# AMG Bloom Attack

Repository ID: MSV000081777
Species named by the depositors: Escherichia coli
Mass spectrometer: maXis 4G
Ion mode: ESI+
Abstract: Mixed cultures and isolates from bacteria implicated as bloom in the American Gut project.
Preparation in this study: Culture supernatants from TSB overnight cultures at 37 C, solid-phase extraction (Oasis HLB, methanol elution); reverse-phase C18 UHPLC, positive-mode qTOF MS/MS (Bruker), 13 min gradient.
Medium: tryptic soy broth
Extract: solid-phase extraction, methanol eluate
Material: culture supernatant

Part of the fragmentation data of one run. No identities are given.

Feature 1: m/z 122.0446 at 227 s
79.0143 ... 5
104.4534 ... 5
104.5756 ... 11
105.0244 ... 100
105.2053 ... 5
105.3198 ... 8
109.4697 ... 13
122.0411 ... 36

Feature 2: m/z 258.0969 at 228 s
86.0596 ... 88
107.0043 ... 10
109.0516 ... 7
118.9987 ... 6
127.0516 ... 17
131.9266 ... 7
132.0455 ... 100
143.0228 ... 8
197.0408 ... 6
212.1142 ... 12

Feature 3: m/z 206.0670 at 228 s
85.0281 ... 5
103.0092 ... 4
105.0250 ... 80
106.0259 ... 7
122.0443 ... 60
123.0481 ... 5
157.9203 ... 2
164.9585 ... 2
206.0662 ... 100

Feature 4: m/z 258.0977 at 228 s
86.0593 ... 80
109.0569 ... 3
127.0595 ... 15
132.0460 ... 100
133.0477 ... 12
144.0158 ... 2
174.9181 ... 2
212.1114 ... 4
253.9018 ... 3
258.0994 ... 4

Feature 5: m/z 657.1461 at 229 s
142.0253 ... 35
229.0590 ... 7
254.1049 ... 100
255.1068 ... 15
256.1087 ... 3
401.1120 ... 15
402.1102 ... 5
429.0947 ... 32
430.1031 ... 9
657.1479 ... 44

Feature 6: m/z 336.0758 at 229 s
91.0155 ... 5
118.9970 ... 7
122.9908 ... 12
136.0181 ... 75
146.9776 ... 6
155.0764 ... 17
164.9846 ... 38
182.0040 ... 100
182.9935 ... 5
290.0781 ... 6

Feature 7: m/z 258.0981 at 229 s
86.0601 ... 88
87.0391 ... 3
87.0650 ... 4
127.0587 ... 13
132.0458 ... 100
133.0457 ... 6
175.0385 ... 2
212.1162 ... 5
237.8986 ... 2
258.0976 ... 4

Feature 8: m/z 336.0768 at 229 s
118.9989 ... 16
122.9920 ... 20
136.0184 ... 97
137.0225 ... 10
146.9808 ... 13
155.0782 ... 11
164.9862 ... 45
182.0060 ... 100
183.0103 ... 10
290.0914 ... 8

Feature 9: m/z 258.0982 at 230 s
86.0598 ... 56
99.0764 ... 4
127.0387 ... 5
127.0585 ... 12
131.0084 ... 6
132.0474 ... 100
133.0521 ... 9
136.0274 ... 5
212.1131 ... 5
222.9306 ... 4

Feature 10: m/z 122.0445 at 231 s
105.0064 ... 5
105.0266 ... 100
122.0448 ... 31

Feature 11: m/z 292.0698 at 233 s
120.0299 ... 77
121.0350 ... 5
127.0576 ... 11
148.9939 ... 3
166.0170 ... 100
167.0168 ... 10
246.0832 ... 3
274.0812 ... 2

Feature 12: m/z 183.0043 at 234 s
84.9227 ... 5
87.9864 ... 7
90.9108 ... 9
102.9127 ... 7
104.9887 ... 100
118.0026 ... 6
131.9206 ... 7
140.9058 ... 7
150.8900 ... 6
183.0056 ... 63

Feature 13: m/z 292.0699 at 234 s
120.0308 ... 87
124.9656 ... 6
127.0581 ... 17
130.9927 ... 6
137.0034 ... 5
166.0166 ... 100
167.0170 ... 18
225.0282 ... 6
244.9994 ... 6
275.0999 ... 6

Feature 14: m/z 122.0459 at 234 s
79.0224 ... 11
98.9452 ... 10
105.0270 ... 100

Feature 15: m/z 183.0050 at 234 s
97.0288 ... 5
102.9313 ... 7
104.9893 ... 100
155.0171 ... 5
155.9090 ... 6
158.9842 ... 6
159.8990 ... 10
159.9144 ... 7
177.9035 ... 8
183.0046 ... 62

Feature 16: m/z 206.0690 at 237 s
79.0217 ... 3
84.9240 ... 3
85.0292 ... 7
102.0512 ... 2
103.0113 ... 6
105.0260 ... 100
106.0291 ... 6
122.0448 ... 56
123.0510 ... 4
206.0691 ... 95

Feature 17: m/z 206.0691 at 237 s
79.0211 ... 4
85.0284 ... 5
103.0123 ... 13
105.0259 ... 100
106.0294 ... 9
122.0452 ... 57
125.9369 ... 2
165.0695 ... 2
169.9695 ... 2
206.0709 ... 96

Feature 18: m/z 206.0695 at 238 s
79.0211 ... 7
85.0289 ... 6
103.0117 ... 3
104.9987 ... 2
105.0265 ... 100
106.0293 ... 9
107.0341 ... 3
122.0461 ... 61
123.0491 ... 7
206.0699 ... 73

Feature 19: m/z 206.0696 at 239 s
79.0246 ... 14
85.0305 ... 12
104.9972 ... 2
105.0264 ... 94
106.0277 ... 5
122.0449 ... 64
123.0494 ... 5
151.9966 ... 3
202.9771 ... 2
206.0706 ... 100

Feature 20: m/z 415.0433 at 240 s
91.0154 ... 4
107.0417 ... 9
119.0361 ... 100
120.0386 ... 10
135.0244 ... 20

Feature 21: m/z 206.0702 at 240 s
79.0169 ... 3
85.0284 ... 12
95.0111 ... 3
103.0141 ... 8
105.0256 ... 95
106.0298 ... 4
122.0458 ... 59
123.0495 ... 4
202.9695 ... 3
206.0697 ... 100

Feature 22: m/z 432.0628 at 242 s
84.9953 ... 5
107.0416 ... 17
119.0367 ... 100
120.0415 ... 11
129.0004 ... 5
135.0252 ... 40
147.0067 ... 5
281.0237 ... 10
299.9920 ... 10
415.0488 ... 7

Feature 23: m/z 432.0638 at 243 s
107.0431 ... 18
110.9969 ... 7
119.0375 ... 100
120.0408 ... 23
135.0252 ... 31
136.0294 ... 15
161.0275 ... 6
175.9969 ... 6
281.0291 ... 9
415.0470 ... 16

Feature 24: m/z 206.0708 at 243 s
79.0226 ... 3
85.0320 ... 7
102.0488 ... 4
103.0121 ... 10
105.0053 ... 7
105.0265 ... 81
106.0272 ... 5
122.0468 ... 69
123.0482 ... 10
206.0717 ... 100

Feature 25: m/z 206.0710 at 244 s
79.0229 ... 6
85.0304 ... 3
105.0271 ... 100
106.0295 ... 10
122.0474 ... 62
123.0477 ... 4
125.9349 ... 3
206.0712 ... 70

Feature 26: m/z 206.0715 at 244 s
85.0297 ... 7
103.0134 ... 4
105.0274 ... 98
106.0283 ... 10
122.0465 ... 69
123.0468 ... 5
162.9347 ... 2
171.9201 ... 3
187.9909 ... 3
206.0700 ... 100

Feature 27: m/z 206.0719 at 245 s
79.0217 ... 3
85.0305 ... 5
86.0358 ... 4
86.9201 ... 2
103.0125 ... 6
105.0279 ... 84
106.0304 ... 8
122.0474 ... 56
123.0501 ... 8
206.0708 ... 100

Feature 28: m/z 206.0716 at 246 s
79.0210 ... 6
84.9255 ... 2
85.0310 ... 4
103.0099 ... 4
105.0276 ... 68
106.0271 ... 4
122.0468 ... 68
146.0012 ... 2
170.8923 ... 2
206.0717 ... 100

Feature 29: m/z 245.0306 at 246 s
93.9908 ... 10
112.9188 ... 12
113.0167 ... 10
120.0440 ... 34
121.0320 ... 12
124.0349 ... 10
137.0151 ... 10
154.0074 ... 22
172.0421 ... 10
245.0335 ... 100

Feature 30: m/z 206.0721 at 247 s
79.0231 ... 6
81.0045 ... 3
84.0162 ... 3
85.0303 ... 14
102.0513 ... 3
105.0274 ... 68
106.0323 ... 7
122.0476 ... 61
145.9990 ... 2
206.0723 ... 100

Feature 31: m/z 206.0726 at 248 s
79.0229 ... 5
85.0309 ... 7
103.0160 ... 3
105.0280 ... 92
106.0306 ... 4
122.0473 ... 47
123.0479 ... 5
146.0129 ... 2
148.0344 ... 2
206.0721 ... 100

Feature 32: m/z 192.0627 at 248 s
79.0218 ... 6
79.0383 ... 7
105.0280 ... 68
106.0319 ... 10
122.0469 ... 66
123.0494 ... 13
139.9736 ... 8
149.8943 ... 7
179.9269 ... 7
192.0620 ... 100

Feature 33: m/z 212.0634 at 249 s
86.0605 ... 69
88.9309 ... 28
98.0215 ... 66
115.0089 ... 35
115.0466 ... 27
138.0772 ... 41
154.0145 ... 100
183.0767 ... 75
194.9901 ... 38
212.0644 ... 76

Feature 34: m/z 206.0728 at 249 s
79.0242 ... 11
85.0312 ... 9
102.0504 ... 9
103.0121 ... 6
105.0281 ... 100
106.0321 ... 16
122.0475 ... 73
123.0525 ... 3
140.0591 ... 3
206.0715 ... 95

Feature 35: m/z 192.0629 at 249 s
79.0252 ... 6
103.0096 ... 5
104.0286 ... 7
105.0279 ... 68
122.0472 ... 48
134.9882 ... 4
163.9958 ... 6
167.8900 ... 6
180.9456 ... 5
192.0620 ... 100

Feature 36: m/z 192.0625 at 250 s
105.0274 ... 48
106.0287 ... 10
114.0469 ... 6
122.0483 ... 69
124.0545 ... 6
131.0123 ... 5
133.9489 ... 5
151.0646 ... 5
183.9891 ... 7
192.0639 ... 100

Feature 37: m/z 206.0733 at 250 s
79.0253 ... 9
85.0334 ... 3
103.0136 ... 5
105.0278 ... 100
106.0274 ... 3
122.0480 ... 55
123.0512 ... 5
206.0726 ... 90

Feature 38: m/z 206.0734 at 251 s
79.0238 ... 5
83.0135 ... 3
85.0316 ... 12
103.0120 ... 4
105.0287 ... 100
106.0301 ... 5
122.0482 ... 79
123.0499 ... 10
123.9860 ... 3
206.0742 ... 100

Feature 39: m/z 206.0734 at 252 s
77.0077 ... 6
85.0321 ... 3
102.0473 ... 5
103.0155 ... 5
105.0289 ... 73
106.0305 ... 10
122.0485 ... 66
123.0518 ... 6
159.0082 ... 3
206.0731 ... 100

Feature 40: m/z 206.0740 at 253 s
77.0107 ... 3
85.0314 ... 8
102.0544 ... 4
105.0285 ... 85
106.0319 ... 5
107.0384 ... 3
122.0492 ... 73
123.0514 ... 3
143.9437 ... 3
206.0745 ... 100

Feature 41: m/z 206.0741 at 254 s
85.0260 ... 5
102.0591 ... 3
103.0123 ... 11
105.0287 ... 98
106.0243 ... 6
122.0490 ... 45
147.0345 ... 3
147.9582 ... 3
197.9629 ... 3
206.0750 ... 100

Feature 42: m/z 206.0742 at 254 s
79.0242 ... 2
103.0148 ... 3
105.0282 ... 78
106.0329 ... 5
122.0487 ... 56
123.0494 ... 10
130.9942 ... 3
143.9442 ... 2
187.9976 ... 3
206.0740 ... 100

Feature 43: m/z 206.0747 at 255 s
85.0299 ... 10
103.0143 ... 8
105.0296 ... 100
106.0334 ... 8
113.9375 ... 3
122.0482 ... 64
123.0501 ... 9
144.0233 ... 3
188.0084 ... 4
206.0749 ... 95

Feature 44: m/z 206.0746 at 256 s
79.0241 ... 5
85.0326 ... 18
102.0484 ... 2
103.0153 ... 4
105.0031 ... 2
105.0295 ... 100
106.0319 ... 10
122.0483 ... 63
123.0505 ... 10
206.0764 ... 86

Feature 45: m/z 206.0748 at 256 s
85.0329 ... 15
102.0492 ... 2
105.0288 ... 100
106.0303 ... 11
122.0494 ... 62
123.0502 ... 3
161.9543 ... 4
194.9115 ... 3
197.0507 ... 3
206.0759 ... 100

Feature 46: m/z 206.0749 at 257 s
79.0267 ... 6
85.0320 ... 5
102.0470 ... 7
105.0291 ... 100
106.0311 ... 4
120.0400 ... 4
122.0491 ... 85
123.0451 ... 3
143.9420 ... 5
206.0758 ... 97

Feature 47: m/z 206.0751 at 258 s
79.0259 ... 5
85.0326 ... 10
102.0463 ... 4
105.0282 ... 75
106.0334 ... 4
122.0500 ... 72
123.0537 ... 8
146.0410 ... 2
187.9967 ... 2
206.0763 ... 100

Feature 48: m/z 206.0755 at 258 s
79.0267 ... 2
103.0173 ... 3
105.0292 ... 48
106.0323 ... 2
122.0500 ... 56
123.0507 ... 9
137.9347 ... 2
200.8526 ... 2
203.0569 ... 3
206.0753 ... 100

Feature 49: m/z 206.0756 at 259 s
79.0238 ... 8
85.0311 ... 16
105.0032 ... 5
105.0294 ... 79
106.0308 ... 6
120.0337 ... 4
122.0499 ... 64
123.0528 ... 7
169.9875 ... 4
206.0755 ... 100

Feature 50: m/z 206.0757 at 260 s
74.9039 ... 3
84.9245 ... 3
85.0314 ... 12
105.0035 ... 4
105.0294 ... 100
106.0333 ... 9
122.0499 ... 78
136.0665 ... 4
194.9690 ... 3
206.0769 ... 98

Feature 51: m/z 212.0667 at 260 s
85.0669 ... 23
86.0654 ... 60
98.0207 ... 68
103.0361 ... 22
111.0384 ... 21
138.0095 ... 22
166.0574 ... 20
183.0786 ... 100
202.0132 ... 24
212.0679 ... 35

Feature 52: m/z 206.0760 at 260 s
79.0155 ... 3
85.0318 ... 8
102.0509 ... 5
103.0146 ... 8
105.0293 ... 100
106.0338 ... 8
122.0500 ... 68
123.0514 ... 6
130.9935 ... 3
206.0760 ... 91

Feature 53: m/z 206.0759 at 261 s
81.0038 ... 6
85.0316 ... 9
103.0150 ... 10
105.0299 ... 100
106.0331 ... 6
122.0489 ... 53
123.0511 ... 3
164.0555 ... 3
165.0490 ... 3
206.0772 ... 84

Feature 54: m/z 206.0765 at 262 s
79.0233 ... 10
85.0340 ... 6
102.0533 ... 3
105.0301 ... 100
107.0099 ... 3
122.0517 ... 56
123.0549 ... 4
161.9505 ... 3
190.9494 ... 3
206.0773 ... 88

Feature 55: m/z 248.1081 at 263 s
84.9309 ... 4
88.0425 ... 4
105.0301 ... 100
106.0334 ... 9
122.0502 ... 51
124.0386 ... 6
133.0130 ... 4
154.0419 ... 4
224.9483 ... 4
248.1082 ... 91

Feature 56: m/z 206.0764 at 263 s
77.0109 ... 5
79.0238 ... 5
85.0305 ... 8
102.0456 ... 5
105.0296 ... 100
106.0327 ... 6
122.0499 ... 66
165.0384 ... 3
188.0007 ... 5
206.0787 ... 96

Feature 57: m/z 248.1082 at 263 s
79.0264 ... 4
103.0181 ... 7
105.0293 ... 99
107.0244 ... 4
120.0320 ... 4
122.0496 ... 81
124.0411 ... 4
127.0630 ... 11
182.7851 ... 3
248.1081 ... 100

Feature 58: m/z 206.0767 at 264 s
85.0315 ... 6
105.0299 ... 100
122.0494 ... 40
123.0547 ... 4
144.9381 ... 3
178.0173 ... 2
189.0320 ... 3
206.0776 ... 77

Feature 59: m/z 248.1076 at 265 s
79.0235 ... 9
98.0231 ... 10
103.0171 ... 12
105.0302 ... 78
106.0362 ... 13
122.0498 ... 45
201.9113 ... 10
211.0658 ... 11
214.9669 ... 10
248.1116 ... 100

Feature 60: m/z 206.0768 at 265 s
85.0360 ... 9
95.0107 ... 3
103.0169 ... 3
105.0296 ... 100
106.0329 ... 6
122.0493 ... 44
123.0540 ... 6
163.0438 ... 4
179.8821 ... 3
206.0768 ... 66

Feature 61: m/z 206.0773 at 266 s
79.0253 ... 10
85.0273 ... 3
105.0306 ... 94
106.0333 ... 9
122.0513 ... 69
136.9840 ... 3
162.9473 ... 3
187.9949 ... 4
194.9663 ... 3
206.0773 ... 100

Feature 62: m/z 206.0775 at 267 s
79.0236 ... 6
84.0469 ... 3
85.0388 ... 3
105.0303 ... 100
112.9490 ... 3
122.0246 ... 4
122.0507 ... 59
162.0662 ... 3
167.9286 ... 3
206.0804 ... 62

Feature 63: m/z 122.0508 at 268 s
104.9953 ... 8
105.0301 ... 100
105.0531 ... 5
106.0338 ... 7
122.0522 ... 12

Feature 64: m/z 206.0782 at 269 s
79.0248 ... 14
85.0335 ... 7
103.0183 ... 4
103.1191 ... 2
105.0305 ... 59
106.0335 ... 4
122.0505 ... 59
123.0547 ... 7
188.0022 ... 6
206.0790 ... 100

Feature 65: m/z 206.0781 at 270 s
85.0343 ... 12
102.0487 ... 8
103.0228 ... 3
105.0302 ... 100
106.0122 ... 4
122.0519 ... 60
139.9428 ... 3
151.9685 ... 3
190.9601 ... 4
206.0779 ... 93

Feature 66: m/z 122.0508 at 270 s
97.9728 ... 11
105.0064 ... 8
105.0294 ... 100
122.0485 ... 28

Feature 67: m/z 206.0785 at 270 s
83.0368 ... 3
85.0341 ... 8
102.0478 ... 3
105.0090 ... 3
105.0316 ... 100
105.0706 ... 4
106.0347 ... 4
122.0507 ... 66
123.0655 ... 6
206.0774 ... 90

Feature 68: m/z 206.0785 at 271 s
79.0254 ... 8
102.0453 ... 5
105.0097 ... 3
105.0318 ... 84
105.1039 ... 3
106.0290 ... 7
122.0503 ... 44
123.0582 ... 7
165.0517 ... 3
206.0790 ... 100

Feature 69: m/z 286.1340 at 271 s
86.0647 ... 100
87.0663 ... 4
130.9561 ... 4
132.0536 ... 74
133.0564 ... 7
155.0885 ... 18
169.9836 ... 4
204.9341 ... 4
230.9595 ... 4
246.0615 ... 5

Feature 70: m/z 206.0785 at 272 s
79.0250 ... 6
85.0334 ... 10
105.0313 ... 84
106.0348 ... 5
112.9472 ... 4
122.0513 ... 53
123.0429 ... 4
123.0541 ... 6
203.0092 ... 4
206.0778 ... 100

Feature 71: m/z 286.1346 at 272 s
85.0693 ... 6
86.0644 ... 99
95.0507 ... 10
132.0113 ... 4
132.0539 ... 100
137.0800 ... 6
155.0872 ... 17
202.9450 ... 3
229.9525 ... 3
241.1517 ... 3

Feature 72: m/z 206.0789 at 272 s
85.0348 ... 3
102.0542 ... 3
103.0100 ... 4
105.0312 ... 91
106.0320 ... 11
122.0521 ... 70
132.0337 ... 3
155.9232 ... 3
161.0125 ... 4
206.0789 ... 100

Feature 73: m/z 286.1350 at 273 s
76.9046 ... 4
85.0744 ... 4
86.0649 ... 62
87.0703 ... 5
95.0436 ... 6
132.0543 ... 100
133.0547 ... 7
155.0884 ... 12
246.0380 ... 4
286.1309 ... 10

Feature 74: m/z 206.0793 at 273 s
79.0276 ... 8
85.0339 ... 6
105.0314 ... 100
106.0330 ... 11
109.0360 ... 4
116.9829 ... 4
122.0515 ... 40
123.0495 ... 4
166.0382 ... 4
206.0793 ... 96

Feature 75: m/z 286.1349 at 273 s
86.0323 ... 9
86.0641 ... 100
95.0518 ... 12
113.0249 ... 9
132.0535 ... 91
133.0535 ... 18
155.0891 ... 23
192.9886 ... 7
229.0502 ... 9
268.1466 ... 18

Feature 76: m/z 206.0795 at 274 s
84.9300 ... 4
85.0364 ... 9
103.0165 ... 6
105.0315 ... 100
106.0348 ... 9
122.0515 ... 49
123.0519 ... 6
143.9430 ... 3
164.0755 ... 5
206.0788 ... 82

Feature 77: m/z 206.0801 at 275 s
79.0245 ... 5
84.9292 ... 7
85.0340 ... 8
102.0569 ... 3
105.0091 ... 4
105.0318 ... 73
106.0337 ... 8
122.0518 ... 78
151.9144 ... 4
206.0801 ... 100

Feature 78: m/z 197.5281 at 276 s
84.9280 ... 20
98.0200 ... 33
99.0244 ... 20
124.0689 ... 79
132.9108 ... 23
137.0562 ... 37
151.9002 ... 53
154.0198 ... 100
169.0725 ... 77

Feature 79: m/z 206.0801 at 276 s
79.0260 ... 11
84.0220 ... 4
88.9259 ... 4
105.0321 ... 100
106.0340 ... 11
122.0525 ... 96
123.0570 ... 5
128.0646 ... 4
162.9110 ... 3
206.0795 ... 90

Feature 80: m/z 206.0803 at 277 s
79.0108 ... 3
85.0350 ... 6
103.0199 ... 5
104.0205 ... 3
104.9870 ... 3
105.0323 ... 100
106.0333 ... 7
122.0520 ... 74
123.0575 ... 6
206.0804 ... 74

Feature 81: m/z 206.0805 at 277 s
80.9181 ... 3
105.0323 ... 90
106.0345 ... 22
115.9548 ... 3
120.0383 ... 6
122.0288 ... 4
122.0540 ... 73
128.0614 ... 3
131.9992 ... 4
206.0799 ... 100

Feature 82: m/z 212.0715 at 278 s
86.0652 ... 100
131.8796 ... 12
138.1171 ... 18
152.9196 ... 12
153.0117 ... 12
154.0184 ... 28
155.0934 ... 22
170.9244 ... 12
183.0855 ... 49
212.0698 ... 84

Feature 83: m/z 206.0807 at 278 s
79.0252 ... 6
79.9195 ... 2
85.0346 ... 7
100.9932 ... 2
103.0180 ... 8
105.0069 ... 5
105.0334 ... 100
122.0531 ... 48
123.0547 ... 3
206.0805 ... 78

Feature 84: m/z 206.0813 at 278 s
79.0264 ... 8
85.0336 ... 11
103.0175 ... 8
105.0315 ... 96
106.0352 ... 9
120.0344 ... 6
122.0527 ... 79
123.0560 ... 6
124.0456 ... 6
206.0802 ... 100

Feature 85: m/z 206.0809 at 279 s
79.0291 ... 4
85.0364 ... 12
102.0540 ... 3
103.0158 ... 7
105.0334 ... 48
106.0349 ... 5
122.0529 ... 51
123.0533 ... 5
161.9501 ... 3
206.0816 ... 100

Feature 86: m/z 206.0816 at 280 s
79.0274 ... 4
102.0567 ... 6
103.0177 ... 15
105.0327 ... 85
106.0371 ... 13
114.0178 ... 4
122.0522 ... 63
143.9449 ... 4
146.9464 ... 4
206.0835 ... 100

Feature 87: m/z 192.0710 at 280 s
105.0320 ... 81
106.0352 ... 11
121.9922 ... 6
122.0526 ... 52
125.9171 ... 6
130.9555 ... 8
149.9762 ... 8
161.0342 ... 7
170.8505 ... 8
192.0703 ... 100

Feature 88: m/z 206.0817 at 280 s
83.0183 ... 3
85.0343 ... 3
105.0064 ... 6
105.0325 ... 100
106.0309 ... 5
122.0529 ... 37
123.0599 ... 7
175.0191 ... 3
193.0334 ... 3
206.0822 ... 92

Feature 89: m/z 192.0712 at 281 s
105.0320 ... 100
106.0374 ... 20
122.0548 ... 55
134.9919 ... 11
156.0088 ... 11
165.0413 ... 10
174.9790 ... 8
178.9625 ... 10
189.0011 ... 10
192.0730 ... 82

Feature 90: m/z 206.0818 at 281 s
85.0355 ... 27
102.0586 ... 5
103.0189 ... 13
105.0325 ... 76
106.0380 ... 16
117.0267 ... 5
122.0525 ... 65
123.0611 ... 9
137.9987 ... 4
206.0832 ... 100

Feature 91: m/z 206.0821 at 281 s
85.0346 ... 10
102.0558 ... 3
103.0198 ... 6
105.0070 ... 4
105.0327 ... 97
106.0347 ... 12
122.0552 ... 72
182.0150 ... 4
188.0154 ... 4
206.0822 ... 100

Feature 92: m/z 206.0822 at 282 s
79.0238 ... 5
85.0353 ... 19
105.0331 ... 100
106.0357 ... 7
122.0543 ... 87
123.0574 ... 6
140.9360 ... 5
161.9491 ... 4
203.0094 ... 5
206.0833 ... 51

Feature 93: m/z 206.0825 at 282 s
85.0376 ... 4
103.0140 ... 3
104.9879 ... 2
105.0326 ... 81
106.0372 ... 2
122.0526 ... 59
123.0578 ... 6
158.9475 ... 2
161.0799 ... 2
206.0835 ... 100

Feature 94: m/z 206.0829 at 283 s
85.0366 ... 7
95.0156 ... 3
102.0552 ... 3
105.0337 ... 76
106.0219 ... 2
106.0374 ... 6
122.0547 ... 55
123.0642 ... 3
188.0085 ... 3
206.0831 ... 100

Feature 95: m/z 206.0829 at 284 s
79.0387 ... 7
85.0336 ... 13
103.0182 ... 5
105.0339 ... 86
107.0400 ... 3
122.0539 ... 73
123.0600 ... 9
140.0592 ... 4
182.0097 ... 4
206.0813 ... 100

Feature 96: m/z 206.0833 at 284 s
79.0287 ... 3
80.0298 ... 2
85.0358 ... 5
105.0327 ... 85
106.0298 ... 2
122.0539 ... 74
123.0572 ... 11
188.0112 ... 3
194.0122 ... 3
206.0827 ... 100

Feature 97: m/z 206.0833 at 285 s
79.0279 ... 3
84.9321 ... 5
85.0352 ... 19
102.0541 ... 4
105.0333 ... 100
106.0379 ... 7
122.0545 ... 82
150.0163 ... 4
158.9514 ... 4
206.0834 ... 99

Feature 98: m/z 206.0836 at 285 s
80.0321 ... 5
85.0339 ... 3
105.0341 ... 81
106.0388 ... 8
107.0393 ... 3
122.0540 ... 66
123.0630 ... 6
128.0049 ... 4
198.0645 ... 3
206.0834 ... 100

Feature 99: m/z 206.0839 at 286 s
74.9049 ... 3
79.0137 ... 3
85.0340 ... 9
103.0113 ... 3
105.0333 ... 88
122.0548 ... 51
123.0549 ... 8
152.0121 ... 3
192.0372 ... 3
206.0834 ... 100

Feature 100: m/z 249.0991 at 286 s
124.0465 ... 9
133.0051 ... 11
133.0202 ... 10
187.9044 ... 7
193.0557 ... 15
194.0577 ... 17
198.9977 ... 7
208.0298 ... 12
209.9527 ... 13
249.0979 ... 100

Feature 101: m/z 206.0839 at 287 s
79.0294 ... 3
98.9506 ... 4
102.0557 ... 5
104.9312 ... 3
105.0344 ... 100
106.0365 ... 5
120.0454 ... 3
122.0539 ... 49
179.0560 ... 3
206.0845 ... 86

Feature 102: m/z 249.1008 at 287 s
130.9532 ... 4
137.0123 ... 7
175.0738 ... 5
186.9195 ... 4
193.0586 ... 41
226.9123 ... 7
242.9931 ... 6
247.1368 ... 4
247.1679 ... 6
249.1010 ... 100

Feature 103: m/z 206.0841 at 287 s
85.0297 ... 4
105.0347 ... 100
106.0355 ... 5
118.9092 ... 3
122.0545 ... 52
123.0598 ... 4
161.0179 ... 3
180.0314 ... 3
181.9878 ... 4
206.0847 ... 95

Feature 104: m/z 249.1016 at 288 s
80.9208 ... 7
124.0466 ... 5
139.9677 ... 5
175.0240 ... 7
193.0544 ... 39
218.9085 ... 7
219.9379 ... 8
220.9755 ... 7
221.0295 ... 6
249.1037 ... 100

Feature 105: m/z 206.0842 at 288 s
75.9245 ... 4
85.0395 ... 8
103.0185 ... 5
105.0337 ... 100
121.9880 ... 4
122.0539 ... 60
152.0160 ... 4
163.9662 ... 4
188.0088 ... 3
206.0835 ... 68

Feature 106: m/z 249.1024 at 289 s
83.0209 ... 7
122.0546 ... 6
126.9295 ... 7
137.0107 ... 10
193.0544 ... 19
194.0627 ... 6
206.0842 ... 11
210.9482 ... 7
242.9414 ... 8
249.1029 ... 100

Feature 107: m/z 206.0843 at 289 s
79.0208 ... 5
85.0339 ... 8
103.0202 ... 11
105.0342 ... 100
106.0377 ... 9
120.0435 ... 6
122.0559 ... 90
123.0567 ... 4
163.0715 ... 4
206.0833 ... 80

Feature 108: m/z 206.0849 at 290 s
85.0375 ... 10
105.0340 ... 59
106.0367 ... 3
122.0569 ... 67
123.0514 ... 3
145.9213 ... 2
176.0493 ... 2
188.0109 ... 2
190.0043 ... 2
206.0849 ... 100

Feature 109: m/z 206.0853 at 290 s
79.0288 ... 2
85.0378 ... 4
102.0546 ... 3
103.0196 ... 2
105.0131 ... 4
105.0350 ... 59
106.0390 ... 3
122.0559 ... 49
123.0574 ... 5
206.0855 ... 100

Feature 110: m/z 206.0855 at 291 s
79.0253 ... 2
98.9431 ... 3
103.0184 ... 5
105.0342 ... 68
122.0556 ... 67
123.0567 ... 4
128.0939 ... 4
130.0186 ... 4
172.9576 ... 3
206.0856 ... 100

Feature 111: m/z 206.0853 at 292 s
85.0357 ... 12
103.0170 ... 5
105.0351 ... 100
122.0559 ... 32
122.1435 ... 6
123.0590 ... 6
144.0310 ... 4
152.0135 ... 4
158.0074 ... 4
206.0852 ... 75

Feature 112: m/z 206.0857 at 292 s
85.0358 ... 22
102.0586 ... 17
103.0216 ... 6
105.0340 ... 100
106.0441 ... 6
122.0564 ... 75
167.9251 ... 5
189.0337 ... 4
191.9068 ... 5
206.0867 ... 81

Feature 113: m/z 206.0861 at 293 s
85.0343 ... 11
103.0197 ... 4
105.0344 ... 100
106.0387 ... 16
107.0324 ... 6
120.0421 ... 3
122.0542 ... 59
173.0263 ... 5
184.0193 ... 5
206.0877 ... 77

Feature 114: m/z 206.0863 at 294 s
85.0333 ... 8
102.0577 ... 4
103.0200 ... 7
105.0344 ... 100
106.0368 ... 7
122.0564 ... 49
123.0568 ... 9
148.0216 ... 3
151.0389 ... 4
206.0858 ... 86

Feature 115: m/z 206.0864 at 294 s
79.0281 ... 7
85.0357 ... 5
103.0161 ... 5
105.0346 ... 76
105.9253 ... 3
106.0400 ... 6
122.0551 ... 50
127.9224 ... 5
135.9924 ... 4
206.0864 ... 100

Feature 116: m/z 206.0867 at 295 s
79.0276 ... 7
85.0407 ... 8
97.9590 ... 5
104.0249 ... 7
105.0354 ... 100
106.0367 ... 18
122.0555 ... 72
123.0593 ... 14
146.0126 ... 6
206.0863 ... 88

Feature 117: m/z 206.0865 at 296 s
79.0277 ... 5
85.0355 ... 14
103.0195 ... 11
105.0355 ... 72
106.0313 ... 5
122.0309 ... 5
122.0567 ... 71
123.0582 ... 4
143.9536 ... 3
206.0869 ... 100

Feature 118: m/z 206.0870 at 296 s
79.0289 ... 4
85.0359 ... 9
103.0195 ... 3
105.0343 ... 96
106.0384 ... 4
122.0572 ... 42
123.0612 ... 5
173.0168 ... 3
182.9460 ... 3
206.0868 ... 100
